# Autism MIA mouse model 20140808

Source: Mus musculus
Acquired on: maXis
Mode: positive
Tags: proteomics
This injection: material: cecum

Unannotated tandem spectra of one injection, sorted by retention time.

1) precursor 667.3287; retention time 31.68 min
95.0854 (189), 109.1135 (196), 127.0433 (166), 148.0442 (189), 154.1248 (170), 163.1094 (173), 299.1420 (181), 300.1298 (192), 309.2511 (166), 318.0547 (204), 319.9441 (200), 332.1911 (192), 334.1219 (189), 346.1130 (219), 375.6653 (249), 385.2021 (166), 386.1670 (189), 420.7346 (170), 423.2590 (189), 429.2074 (230), 440.2762 (211), 450.3178 (166), 454.1023 (189), 496.2847 (170), 497.2952 (170), 503.6698 (177), 523.2326 (170), 555.7845 (170), 556.7938 (185), 585.3065 (219), 597.2346 (173), 609.3124 (219), 617.3145 (196), 629.4469 (166), 665.4882 (234), 667.3266 (999)

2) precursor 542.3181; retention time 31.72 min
99.9408 (180), 123.1136 (148), 124.9316 (148), 125.0028 (195), 135.0685 (183), 137.1308 (230), 145.0997 (164), 146.9828 (259), 148.0414 (221), 174.1278 (167), 184.0750 (384), 210.0933 (148), 271.2971 (167), 277.2211 (170), 311.2122 (170), 315.2058 (151), 331.1149 (180), 342.2352 (154), 343.1960 (167), 345.1880 (186), 361.1847 (158), 377.7717 (173), 428.3048 (167), 443.3647 (158), 481.9522 (183), 483.2496 (353), 489.2850 (154), 499.1361 (161), 505.8890 (211), 507.5113 (151), 535.6302 (154), 539.2792 (249), 539.6553 (167), 539.8077 (158), 540.3815 (158), 542.3218 (999)

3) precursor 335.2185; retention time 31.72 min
117.0701 (305), 133.0999 (299), 136.9306 (329), 149.0666 (286), 158.9909 (286), 160.9324 (286), 163.1141 (311), 173.1086 (292), 176.0775 (335), 190.1008 (286), 197.1283 (329), 209.1921 (305), 213.1363 (286), 213.1798 (311), 223.0998 (305), 233.1573 (329), 247.1491 (280), 265.1456 (292), 273.1234 (347), 273.9433 (280), 276.7711 (378), 285.7244 (286), 290.0937 (335), 294.1413 (335), 294.2709 (451), 301.1808 (286), 302.6872 (280), 305.1623 (335), 312.0822 (335), 316.1771 (353), 321.6565 (335), 322.7166 (317), 324.2257 (311), 329.1495 (311), 331.1692 (305), 335.2178 (999)

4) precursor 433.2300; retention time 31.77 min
109.1012 (202), 131.1051 (197), 151.0767 (202), 155.0098 (206), 173.0202 (250), 174.1309 (210), 187.1547 (206), 192.9551 (263), 195.0017 (219), 204.0736 (250), 210.9671 (197), 255.2549 (237), 313.2877 (267), 321.2083 (232), 331.1303 (215), 337.2635 (276), 338.2823 (202), 345.1632 (245), 347.2080 (202), 371.2811 (276), 375.2187 (219), 384.7537 (215), 392.1444 (223), 392.1804 (232), 395.1512 (263), 395.2894 (315), 397.1855 (307), 405.2868 (202), 410.2940 (210), 414.7567 (215), 418.2507 (386), 422.2209 (228), 431.2420 (350), 431.3196 (215), 431.4063 (232), 433.2322 (999)

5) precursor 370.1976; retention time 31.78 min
132.9604 (162), 133.1003 (214), 139.1146 (141), 171.0797 (153), 171.1158 (147), 175.0742 (153), 182.1024 (147), 193.1872 (165), 196.1474 (141), 205.1915 (165), 215.1417 (139), 217.1560 (165), 243.1785 (150), 287.0780 (141), 288.7043 (191), 292.1471 (150), 293.1404 (167), 293.1880 (147), 296.1919 (144), 304.2191 (147), 310.0841 (162), 312.1429 (150), 318.0905 (139), 324.2894 (289), 337.1677 (159), 337.2596 (202), 338.2567 (139), 352.7742 (139), 353.2531 (150), 354.2971 (144), 355.2700 (271), 361.2841 (136), 364.1964 (144), 368.2184 (144), 368.2785 (141), 370.1965 (999)

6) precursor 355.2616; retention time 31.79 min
107.0855 (530), 114.0770 (530), 135.1178 (686), 136.1201 (530), 157.0143 (530), 158.0725 (734), 166.8820 (541), 179.9754 (722), 185.1282 (999), 192.1466 (578), 193.1264 (566), 215.0863 (566), 223.1658 (662), 226.1312 (541), 227.1580 (819), 229.1493 (566), 239.1070 (795), 243.0899 (530), 246.1407 (530), 262.1373 (638), 264.1565 (541), 271.1309 (602), 275.2013 (614), 284.1343 (554), 286.1859 (759), 289.2552 (614), 291.0911 (626), 293.9069 (698), 313.3163 (530), 325.1404 (746), 329.1793 (626), 331.1846 (602), 332.3037 (782), 340.1720 (831), 352.1545 (722), 353.2090 (566)

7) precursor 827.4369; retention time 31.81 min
121.0029 (161), 133.0751 (222), 184.0779 (138), 196.0584 (151), 247.0901 (186), 256.1772 (164), 315.2246 (148), 333.2470 (145), 334.0933 (138), 334.1733 (183), 337.3286 (177), 357.1807 (157), 370.2015 (183), 371.2127 (138), 391.2282 (145), 393.1381 (138), 395.2897 (183), 396.2114 (141), 438.2522 (170), 492.3199 (186), 495.3113 (138), 513.9597 (154), 514.2933 (157), 542.3258 (148), 587.8068 (209), 606.3032 (154), 611.3568 (183), 619.1249 (161), 694.3533 (167), 714.2845 (141), 715.3052 (170), 720.2596 (157), 733.3665 (157), 745.3587 (151), 762.2881 (145), 827.4424 (999)

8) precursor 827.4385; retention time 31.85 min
95.0892 (184), 109.0989 (169), 128.0357 (231), 169.0593 (195), 189.1618 (180), 189.2083 (165), 262.1497 (213), 295.1894 (184), 331.2491 (176), 370.2051 (206), 398.2434 (169), 410.2368 (195), 433.7752 (195), 441.2867 (173), 442.6913 (195), 460.3520 (176), 465.2782 (173), 471.1841 (195), 473.3222 (165), 474.3004 (180), 479.2907 (180), 483.3637 (191), 495.2987 (301), 495.3676 (246), 497.1927 (187), 517.2770 (176), 517.3132 (187), 565.3039 (180), 570.4356 (173), 588.2488 (180), 594.6805 (173), 668.8889 (187), 712.9175 (180), 716.4685 (165), 824.9969 (187), 827.4352 (999)

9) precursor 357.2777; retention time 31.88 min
58.9593 (500), 97.0284 (479), 101.0572 (561), 108.0753 (469), 108.0960 (571), 119.0833 (520), 121.0895 (510), 133.0992 (867), 135.1201 (571), 145.1023 (459), 175.1456 (448), 199.1543 (805), 203.1738 (999), 208.1440 (520), 215.0423 (500), 215.1868 (642), 275.2032 (530), 278.2356 (459), 280.1327 (479), 287.1349 (448), 288.0926 (448), 291.1178 (551), 307.2923 (510), 311.1595 (693), 312.8595 (530), 315.1957 (500), 319.2069 (612), 321.2613 (907), 327.1364 (551), 327.8922 (489), 334.1452 (500), 336.6526 (510), 339.1480 (918), 339.2772 (510), 340.1664 (489)

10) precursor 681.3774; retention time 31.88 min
104.1164 (244), 133.0863 (222), 157.0938 (226), 189.1674 (218), 199.1326 (258), 200.1412 (235), 210.9591 (226), 260.1415 (244), 298.0457 (235), 313.2923 (235), 321.1330 (235), 328.9408 (244), 354.2167 (284), 363.2402 (204), 372.2582 (204), 373.0105 (235), 414.2257 (235), 429.3596 (204), 449.2591 (204), 479.3286 (235), 495.3280 (244), 506.8205 (226), 535.2169 (204), 581.3537 (235), 590.4600 (235), 596.7921 (253), 607.9434 (218), 634.8119 (226), 639.2507 (275), 660.8242 (262), 663.3604 (275), 671.3961 (209), 677.3394 (298), 679.0840 (226), 679.5199 (222), 681.3755 (999)

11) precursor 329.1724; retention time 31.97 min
125.9896 (522), 159.0384 (513), 161.0737 (477), 164.1520 (594), 169.0550 (486), 177.0922 (513), 180.0550 (486), 189.0934 (486), 191.0727 (486), 192.1352 (477), 201.1465 (495), 203.0206 (648), 207.1438 (513), 213.1683 (549), 216.1018 (495), 219.0642 (477), 239.1341 (846), 247.1467 (711), 248.1313 (486), 256.1397 (531), 261.1375 (567), 265.1475 (981), 270.1456 (513), 295.1244 (603), 297.1660 (999), 297.2598 (603), 297.6830 (603), 298.1738 (486), 299.1793 (540), 300.1844 (486), 303.1768 (504), 311.2715 (486), 316.8072 (486), 320.1727 (504), 320.6737 (558), 320.8334 (594)

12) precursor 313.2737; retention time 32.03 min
78.9556 (633), 97.0695 (633), 106.0631 (544), 109.0388 (522), 111.0475 (511), 133.1070 (688), 139.0166 (633), 151.0130 (677), 176.0224 (522), 184.0717 (621), 195.0681 (511), 202.1775 (566), 203.1739 (511), 216.1197 (588), 216.8569 (555), 220.1106 (644), 224.1422 (999), 241.1651 (544), 247.0741 (544), 248.1787 (621), 250.1467 (544), 259.1643 (621), 261.1528 (611), 262.1184 (666), 263.1521 (588), 270.1558 (699), 279.8600 (621), 281.8961 (544), 282.1399 (522), 288.6904 (577), 289.1805 (611), 300.6881 (555), 302.6679 (544), 303.1827 (688), 311.1527 (533), 311.6895 (588)

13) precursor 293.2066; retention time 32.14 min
129.9984 (434), 157.0713 (619), 161.1268 (608), 163.0991 (521), 170.9675 (521), 173.1349 (456), 177.1664 (543), 184.9223 (565), 185.1035 (488), 197.9977 (488), 211.0515 (597), 220.0425 (413), 228.0695 (488), 229.0465 (500), 233.0938 (673), 238.0531 (695), 243.1018 (445), 245.0403 (445), 252.1598 (510), 255.1496 (488), 258.0992 (478), 259.1353 (467), 259.1705 (695), 265.1070 (641), 268.1493 (488), 273.1444 (999), 274.1345 (500), 284.1974 (510), 285.1737 (521), 286.1820 (478), 288.9436 (467), 291.1414 (423), 291.1855 (413)

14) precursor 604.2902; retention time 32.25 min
104.1078 (999), 168.0704 (410), 194.9678 (410), 195.1122 (401), 197.1311 (410), 205.1881 (393), 236.9827 (377), 240.9733 (418), 255.0954 (418), 267.1829 (377), 317.0160 (393), 368.2365 (385), 371.2072 (377), 380.2144 (516), 381.1921 (377), 426.3647 (483), 439.0837 (418), 448.2434 (385), 458.8170 (524), 468.2050 (450), 469.2470 (565), 469.2826 (385), 473.1815 (475), 506.2560 (393), 518.3264 (385), 521.2898 (385), 540.2700 (434), 541.2363 (426), 545.2127 (475), 557.2245 (500), 558.2760 (565), 560.3173 (426), 576.7834 (467), 580.3130 (377), 601.3473 (401), 604.2880 (843)

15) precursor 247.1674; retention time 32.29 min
99.0030 (505), 114.9600 (422), 116.9900 (453), 118.9164 (330), 121.1034 (412), 132.9626 (525), 134.9741 (278), 139.1105 (391), 149.0961 (350), 151.1035 (587), 157.0990 (494), 157.1264 (247), 159.0114 (360), 172.9519 (391), 175.1162 (371), 177.1217 (587), 180.9637 (463), 185.1342 (618), 194.1320 (515), 202.9275 (381), 203.1461 (669), 209.0690 (463), 210.9940 (412), 212.1477 (556), 213.1629 (299), 214.0842 (402), 214.1279 (350), 219.0617 (474), 221.1496 (999), 221.7925 (299), 223.7572 (319), 225.0798 (371), 229.2214 (453), 231.1431 (587), 233.0182 (546), 247.1712 (453)

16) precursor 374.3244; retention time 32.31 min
107.0864 (128), 132.0639 (126), 132.0947 (120), 135.0500 (136), 153.0673 (120), 153.1584 (142), 157.0986 (158), 159.1124 (136), 161.1317 (128), 164.0755 (120), 176.0787 (142), 187.1540 (139), 195.0761 (136), 199.1015 (120), 211.1235 (142), 220.9429 (139), 223.0434 (139), 227.1064 (128), 249.1220 (128), 277.1219 (134), 280.2155 (128), 280.3187 (131), 281.2450 (120), 281.2983 (123), 283.3179 (213), 323.6639 (145), 332.1759 (123), 333.1951 (128), 340.0647 (128), 356.3165 (216), 357.0549 (126), 359.7464 (123), 367.6529 (142), 368.1945 (197), 372.1810 (150), 374.3252 (999)

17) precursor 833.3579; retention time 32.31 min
104.1042 (420), 137.0563 (495), 143.0043 (392), 177.1716 (541), 193.0015 (392), 205.1909 (458), 211.1206 (570), 213.0115 (458), 263.0065 (458), 281.0116 (439), 283.0954 (392), 284.1369 (401), 315.2412 (551), 331.1403 (448), 359.1093 (439), 363.2018 (430), 377.0149 (541), 387.2607 (420), 388.9530 (486), 389.1334 (420), 395.0145 (448), 435.8065 (504), 439.3544 (616), 440.3846 (401), 457.3828 (616), 509.3342 (486), 514.3096 (504), 536.0768 (411), 548.3558 (458), 550.2853 (607), 551.9611 (411), 625.3626 (411), 664.7754 (467), 726.3430 (476), 795.5140 (411), 833.3649 (999)

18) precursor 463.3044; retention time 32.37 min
113.9242 (408), 131.0005 (391), 145.1003 (466), 151.1501 (416), 152.1149 (466), 157.1066 (566), 159.1136 (433), 172.0696 (558), 173.1335 (899), 178.1847 (391), 186.1389 (450), 189.0339 (416), 191.1118 (466), 229.1706 (533), 231.1555 (500), 263.1579 (425), 269.1898 (483), 273.1912 (516), 289.2231 (391), 305.1808 (450), 315.1823 (475), 325.2738 (999), 332.6593 (416), 339.2780 (383), 341.2293 (400), 370.1979 (441), 394.1284 (400), 415.1176 (466), 419.3009 (400), 420.9923 (475), 425.3076 (441), 434.1410 (458), 437.1707 (475), 446.0543 (425), 461.2721 (433), 461.3564 (391)

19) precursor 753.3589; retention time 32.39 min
124.8630 (393), 152.0656 (434), 175.1477 (426), 179.0534 (418), 203.1796 (614), 239.0515 (328), 250.1779 (540), 257.1580 (369), 263.2070 (360), 285.1136 (377), 290.1010 (426), 304.1668 (328), 320.2493 (410), 321.2437 (336), 322.1852 (385), 327.1798 (377), 411.2568 (336), 429.3145 (410), 439.3762 (344), 441.3457 (450), 464.2559 (336), 493.2726 (319), 517.7706 (369), 526.9872 (393), 547.2585 (336), 555.4152 (344), 555.7808 (401), 573.3750 (319), 587.2131 (336), 639.1885 (369), 720.8137 (459), 734.3781 (319), 745.9440 (377), 750.9269 (426), 751.4803 (909), 753.3683 (999)

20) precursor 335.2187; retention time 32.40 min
113.9897 (235), 119.1005 (216), 125.0918 (202), 136.0664 (244), 142.0785 (244), 149.1295 (211), 157.0787 (206), 164.1011 (239), 167.1077 (216), 178.9547 (216), 193.0513 (244), 202.1744 (206), 207.1925 (244), 213.1741 (211), 232.1293 (220), 237.0539 (220), 243.1172 (328), 248.1345 (239), 263.1711 (263), 268.1427 (206), 272.1527 (202), 277.0756 (328), 282.7811 (211), 288.1396 (206), 290.9038 (235), 293.7051 (239), 297.8944 (230), 301.1740 (230), 305.1639 (563), 310.1849 (263), 310.9138 (267), 311.2715 (230), 325.1769 (253), 333.1828 (211), 333.2185 (319), 335.2212 (999)

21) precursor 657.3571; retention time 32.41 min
188.0558 (526), 202.9725 (515), 203.2077 (484), 206.9865 (515), 215.1470 (473), 227.1844 (536), 235.2175 (463), 236.0355 (568), 236.1699 (463), 275.8391 (589), 320.1180 (599), 328.1944 (568), 339.0938 (473), 359.2112 (547), 418.1805 (484), 423.3320 (641), 431.7192 (599), 452.2264 (484), 481.3351 (704), 482.3260 (473), 483.2231 (484), 483.3285 (589), 561.2781 (494), 571.2620 (484), 598.3859 (484), 599.3883 (494), 615.2896 (494), 622.8542 (599), 626.7858 (547), 630.8346 (662), 639.3484 (536), 641.6381 (515), 649.8845 (484), 653.1683 (494), 655.3630 (473), 657.3613 (999)

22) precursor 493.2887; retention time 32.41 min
103.0619 (500), 105.9524 (500), 121.0988 (468), 122.0679 (572), 127.1305 (468), 136.9319 (510), 143.0853 (489), 165.0934 (697), 166.0504 (458), 200.9745 (562), 205.1995 (510), 207.1095 (541), 226.8039 (458), 231.1427 (458), 286.1550 (479), 299.1862 (572), 302.1998 (500), 359.1208 (479), 403.3107 (468), 424.6627 (583), 426.1309 (479), 429.2932 (520), 431.2396 (489), 431.3103 (468), 436.0599 (489), 439.3463 (479), 449.2817 (572), 450.1906 (458), 461.2738 (468), 461.3378 (489), 468.2138 (531), 468.7604 (468), 470.2037 (552), 477.8795 (541), 491.2910 (687), 493.2952 (999)

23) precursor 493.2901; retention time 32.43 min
119.0831 (654), 157.1010 (602), 162.0973 (871), 192.9627 (628), 201.1633 (666), 218.9875 (666), 219.1537 (576), 231.1395 (692), 240.1589 (576), 264.9869 (628), 273.0751 (999), 280.1854 (782), 292.2753 (628), 299.2574 (576), 308.8937 (615), 329.2576 (576), 357.2904 (756), 379.3036 (628), 405.1213 (589), 410.8220 (654), 423.2130 (654), 445.1122 (640), 446.7961 (871), 447.0063 (576), 449.2560 (782), 449.7262 (640), 450.1902 (884), 450.2704 (654), 458.2036 (615), 460.2661 (589), 462.2818 (640), 464.2505 (640), 470.3111 (589), 476.6932 (692), 489.2433 (615), 491.3214 (602)

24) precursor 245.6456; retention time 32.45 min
136.9357 (264), 138.9671 (264), 142.0287 (253), 144.0620 (281), 149.0544 (316), 161.1302 (247), 170.0689 (299), 180.0468 (488), 182.0213 (270), 182.0884 (310), 185.1384 (253), 190.0953 (350), 194.1329 (276), 198.1290 (293), 199.0677 (276), 201.1590 (396), 203.1352 (281), 205.1168 (247), 210.1163 (333), 211.1350 (241), 212.1479 (287), 213.9993 (287), 216.1244 (276), 217.1230 (310), 221.1379 (304), 225.1030 (304), 225.1376 (999), 229.0914 (258), 234.1085 (293), 234.1387 (769), 236.7446 (362), 237.0843 (241), 239.1416 (299)

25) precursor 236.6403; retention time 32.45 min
115.0535 (365), 126.0945 (436), 135.1355 (278), 143.0638 (389), 157.8671 (428), 159.1187 (396), 167.0356 (293), 181.0916 (333), 184.1360 (380), 187.0671 (317), 191.0396 (309), 196.1133 (436), 198.1206 (389), 199.9440 (254), 204.0730 (460), 209.1116 (373), 211.0165 (317), 215.1031 (389), 216.1281 (309), 225.0762 (285), 225.1338 (999), 234.1340 (333), 235.1167 (420)

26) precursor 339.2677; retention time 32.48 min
48.0238 (391), 119.0916 (352), 134.9413 (275), 136.9327 (333), 141.0114 (307), 155.0985 (365), 159.1161 (307), 165.0172 (493), 168.1526 (365), 177.1290 (295), 188.0991 (371), 189.1581 (327), 191.1026 (340), 192.8935 (314), 193.1117 (295), 215.1729 (340), 216.7713 (275), 221.1584 (307), 231.0274 (333), 234.0627 (371), 259.1027 (301), 267.1825 (314), 285.0717 (455), 297.0879 (282), 305.1411 (295), 306.1945 (314), 316.2583 (288), 316.6970 (320), 318.6711 (320), 319.2286 (403), 321.2557 (480), 322.2602 (288), 336.2468 (346), 337.1626 (320), 337.2311 (800), 339.2680 (999)

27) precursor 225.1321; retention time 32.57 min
109.1031 (714), 113.0280 (919), 117.9663 (856), 134.1160 (824), 169.0827 (999), 179.0853 (698), 181.0277 (698), 183.0963 (555), 184.0285 (698), 185.1090 (428), 188.1514 (491), 195.1153 (698), 199.0681 (380), 200.9691 (222), 204.0364 (587), 204.1074 (761), 221.1206 (809), 225.1323 (539)

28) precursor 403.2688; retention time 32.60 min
89.1057 (265), 163.1555 (246), 185.1360 (222), 229.0706 (265), 247.1695 (319), 249.1783 (232), 284.8046 (236), 299.1864 (236), 301.1570 (222), 309.2054 (333), 319.1193 (246), 327.7265 (227), 342.2246 (251), 357.2766 (777), 361.2872 (232), 364.3058 (261), 365.1982 (270), 368.2503 (270), 369.7839 (338), 371.1578 (256), 380.0985 (265), 381.2461 (261), 385.2369 (227), 386.1429 (256), 386.2753 (647), 386.3500 (256), 386.7736 (999), 387.2725 (536), 388.2700 (246), 390.2565 (241), 390.7831 (227), 395.2206 (299), 395.2830 (439), 395.7879 (642), 397.2617 (362), 401.2213 (236)

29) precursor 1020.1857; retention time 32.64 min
189.1781 (162), 219.1760 (173), 278.1357 (228), 415.2794 (217), 425.2446 (165), 432.3390 (165), 434.4916 (220), 437.3021 (209), 475.1795 (187), 565.9088 (169), 567.3903 (184), 609.2523 (187), 622.3628 (195), 623.3090 (301), 625.3875 (180), 627.2954 (187), 627.3861 (999), 627.8965 (459), 628.4098 (543), 628.4594 (287), 628.8857 (356), 629.3864 (364), 629.4325 (176), 629.9066 (173), 631.3432 (165), 632.8687 (165), 633.3740 (165), 732.0722 (169), 761.3745 (206), 823.5542 (580), 823.9114 (184), 824.0421 (620), 824.5530 (360), 825.0434 (287), 826.0602 (209), 829.0735 (191)

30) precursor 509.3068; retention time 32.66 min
104.1020 (105), 159.1212 (112), 162.1403 (98), 171.1181 (103), 180.0895 (100), 203.1309 (94), 208.1522 (116), 249.1030 (94), 255.2064 (98), 267.0852 (100), 281.2448 (125), 303.1370 (134), 311.1309 (98), 311.6712 (96), 348.8215 (94), 359.2749 (114), 372.1807 (103), 395.2644 (91), 410.2241 (100), 415.2782 (301), 415.9751 (116), 416.2812 (96), 431.2399 (149), 432.2680 (98), 447.2459 (134), 449.2605 (140), 467.3102 (94), 471.2257 (94), 471.2732 (103), 472.3357 (96), 476.2938 (116), 487.1080 (100), 489.2300 (96), 503.3383 (94), 507.3263 (149), 509.3059 (999)

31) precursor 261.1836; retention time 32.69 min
69.0780 (735), 107.0872 (838), 109.0634 (764), 109.1008 (646), 117.0370 (617), 123.1135 (573), 130.0496 (867), 132.0901 (823), 139.8216 (646), 146.0593 (779), 147.1041 (764), 149.0301 (514), 175.0867 (588), 184.0443 (500), 212.0461 (529), 213.1942 (632), 214.9806 (646), 217.1962 (500), 219.9832 (543), 223.1175 (925), 225.0821 (793), 226.1364 (911), 226.8097 (485), 227.1242 (999), 229.1214 (720), 233.2027 (970), 234.0568 (500), 235.1471 (838), 236.1299 (735), 237.1332 (617), 239.1431 (984), 242.1104 (558), 251.0873 (646)

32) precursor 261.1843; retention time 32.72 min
82.9323 (652), 96.0262 (484), 114.1385 (515), 119.0877 (568), 121.1055 (494), 122.1472 (442), 136.9285 (484), 145.1048 (473), 152.0681 (558), 153.8756 (610), 157.8200 (631), 166.0506 (558), 175.0424 (431), 184.0744 (494), 190.0820 (558), 192.0969 (431), 197.0924 (526), 201.1553 (852), 209.1121 (463), 210.9679 (526), 211.1181 (431), 218.1209 (620), 225.1319 (431), 227.1728 (505), 230.2611 (494), 235.1407 (999), 236.1385 (473), 239.1345 (589), 241.0706 (547), 245.1401 (536)

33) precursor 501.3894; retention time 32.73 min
95.0079 (385), 102.0512 (417), 156.0373 (425), 167.0334 (362), 168.0939 (378), 195.0932 (401), 201.1609 (362), 231.1400 (401), 291.2028 (409), 302.7397 (488), 304.1738 (440), 319.2012 (385), 327.2878 (393), 354.8572 (362), 356.1919 (433), 357.2723 (779), 358.1950 (440), 375.1799 (417), 412.2777 (692), 415.2802 (724), 423.2549 (385), 428.4168 (362), 431.2944 (362), 439.7765 (370), 441.3290 (433), 448.2737 (393), 462.7277 (488), 470.8299 (378), 473.3141 (362), 481.2769 (448), 482.3308 (409), 483.3045 (417), 484.2827 (440), 485.3481 (425), 494.2801 (385), 499.3399 (999)

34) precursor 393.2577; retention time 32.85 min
123.0806 (92), 131.0844 (92), 133.9962 (99), 151.1033 (99), 155.0064 (333), 170.0199 (92), 172.9571 (101), 173.0617 (131), 180.9073 (116), 205.0146 (95), 217.0091 (101), 226.1487 (92), 239.2388 (301), 253.1988 (138), 260.0099 (131), 298.1349 (122), 306.2892 (97), 311.1068 (112), 314.3348 (114), 321.0759 (110), 330.2403 (107), 333.0612 (97), 333.3370 (140), 337.1817 (112), 338.0549 (131), 339.2222 (103), 344.2987 (97), 345.2365 (97), 346.9973 (105), 357.2159 (99), 363.2173 (101), 363.6836 (112), 377.2793 (99), 391.2495 (157), 391.2881 (110), 393.2627 (999)

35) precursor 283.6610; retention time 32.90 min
121.0965 (335), 133.0563 (266), 136.9306 (291), 154.9452 (360), 162.1025 (417), 170.0768 (373), 174.0885 (329), 175.0369 (278), 175.1498 (329), 195.0706 (278), 210.9675 (259), 212.9854 (285), 219.1436 (278), 221.0966 (341), 234.1543 (341), 236.0537 (285), 237.1456 (266), 242.9373 (329), 245.1335 (247), 246.1182 (367), 250.9803 (259), 252.1283 (322), 252.1599 (329), 254.1530 (278), 261.1398 (329), 262.1237 (310), 262.1784 (291), 263.9490 (253), 264.1259 (999), 271.1138 (335), 273.1208 (285), 277.0921 (329)

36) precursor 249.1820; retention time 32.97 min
97.9905 (326), 125.0029 (361), 136.9314 (559), 141.0471 (347), 150.1272 (305), 154.9414 (397), 166.0684 (305), 167.0076 (361), 169.0490 (383), 175.0686 (326), 177.0686 (347), 177.1268 (283), 178.9629 (340), 181.1106 (312), 185.1225 (326), 189.1560 (361), 194.1364 (376), 195.0902 (475), 197.0923 (361), 198.1069 (383), 200.9437 (510), 201.0170 (290), 203.1370 (779), 204.0392 (298), 204.1358 (369), 206.0894 (383), 209.0257 (283), 209.1637 (276), 212.1388 (326), 215.1064 (432), 218.1472 (397), 221.1490 (687), 229.1670 (524), 231.1127 (460), 247.1053 (305), 249.1843 (999)

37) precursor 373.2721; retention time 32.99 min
81.9790 (196), 98.9753 (204), 105.0709 (230), 136.9357 (188), 142.0813 (238), 145.1002 (365), 147.0926 (196), 157.1115 (200), 161.1317 (238), 175.1494 (188), 187.1450 (242), 193.0960 (230), 199.1497 (265), 205.0264 (204), 211.1588 (296), 213.1602 (288), 218.1975 (188), 220.1817 (211), 225.1739 (207), 229.1945 (204), 239.0610 (192), 241.1691 (323), 256.0975 (207), 261.1802 (192), 286.2264 (227), 319.2407 (204), 332.3147 (196), 337.2487 (473), 353.2487 (288), 355.2653 (999), 357.2759 (738), 358.2788 (400), 361.7038 (200), 371.1819 (227), 371.2270 (350), 373.2741 (519)

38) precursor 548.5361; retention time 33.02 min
95.0835 (444), 104.1084 (407), 136.9309 (389), 173.1404 (574), 184.0782 (444), 187.1495 (453), 189.1567 (398), 229.0288 (398), 239.1807 (435), 253.0201 (389), 295.1182 (453), 311.2090 (435), 323.1390 (416), 330.1034 (574), 338.2199 (398), 343.2411 (583), 379.1576 (407), 399.0525 (398), 427.2942 (407), 450.2379 (518), 451.2751 (833), 453.2876 (731), 471.3097 (481), 501.0139 (416), 502.7735 (647), 513.7609 (398), 522.7145 (435), 524.7755 (555), 528.3029 (426), 529.3867 (435), 539.8166 (564), 542.8857 (518), 545.7714 (426), 546.3587 (999), 546.4255 (444), 546.5027 (426)

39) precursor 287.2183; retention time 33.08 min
92.0233 (427), 126.0251 (599), 131.0020 (863), 167.1438 (481), 171.1309 (518), 185.1381 (463), 187.0396 (472), 200.0224 (563), 211.9647 (445), 227.1389 (427), 228.9752 (527), 232.1378 (418), 240.0986 (999), 240.1916 (572), 245.1143 (445), 255.1139 (654), 257.1283 (527), 258.1432 (572), 259.1346 (427), 262.1393 (418), 263.1576 (581), 264.1133 (500), 268.1746 (418), 268.2234 (463), 269.1198 (554), 269.2104 (854), 273.1267 (527), 273.1700 (463), 275.0794 (445), 276.8069 (472), 277.1468 (608)

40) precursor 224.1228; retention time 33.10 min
89.9975 (243), 105.0333 (355), 115.0493 (430), 136.9632 (514), 138.8874 (392), 140.9974 (383), 142.9972 (364), 161.1065 (439), 163.0798 (467), 165.0762 (504), 170.0741 (448), 171.1260 (318), 172.0976 (532), 180.9552 (336), 181.0515 (373), 181.0997 (850), 184.0983 (205), 185.0979 (159), 185.1249 (448), 190.1036 (430), 195.0677 (345), 195.0900 (345), 196.0020 (551), 197.1013 (999), 198.0982 (392), 199.1070 (514), 204.0957 (252), 209.0973 (364), 212.0664 (551), 212.1388 (532), 213.0603 (299), 213.1189 (458), 217.0733 (345), 217.7858 (140), 221.1545 (514), 224.1256 (486)
